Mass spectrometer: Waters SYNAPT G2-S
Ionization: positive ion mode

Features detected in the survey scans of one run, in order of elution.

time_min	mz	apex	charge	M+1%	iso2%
2.62	258.884	3.7e2	-	-	-
2.62	183.921	3.4e2	-	-	-
2.62	209.928	3.3e2	-	-	-
2.62	142.962	2.4e2	-	-	-
2.64	152.903	3.0e2	-	-	-
2.64	101.964	1.7e2	-	-	-
2.64	140.960	1.2e2	-	-	-
2.65	142.966	2.5e2	-	-	-
2.65	199.179	2.2e2	-	-	-
2.65	334.832	1.6e2	-	-	-
2.67	182.962	3.5e2	-	-	-
2.67	184.883	2.5e2	-	-	-
2.68	236.856	2.9e2	-	-	-
2.68	210.932	2.2e2	-	-	-
2.68	217.859	2.1e2	-	-	-
2.69	197.925	2.7e2	-	-	-
2.69	186.901	9.7e1	-	-	-
2.69	145.035	9.5e1	-	-	-
2.71	140.995	1.3e2	-	-	-
2.72	192.938	4.1e2	-	-	-
2.72	201.888	2.9e2	-	-	-
2.72	170.976	2.9e2	-	-	-
2.72	149.023	1.7e2	-	-	-
2.72	122.060	1.6e2	-	-	-
2.72	220.882	1.5e2	-	-	-
2.72	197.901	1.4e2	-	-	-
2.72	183.961	1.0e2	-	-	-
2.72	170.914	9.7e1	-	-	-
2.72	118.025	8.4e1	-	-	-
2.76	126.971	3.8e2	-	-	-
2.76	268.911	3.1e2	-	-	-
2.76	145.956	1.2e2	-	-	-
2.76	70.942	8.2e1	-	-	-
2.77	392.815	2.6e2	-	-	-
2.77	190.933	1.8e2	-	-	-
2.78	131.951	2.1e2	-	-	-
2.78	138.990	1.3e2	-	-	-
2.78	263.863	1.3e2	-	-	-
2.78	179.064	1.2e2	-	-	-
2.80	181.932	3.6e2	-	-	-
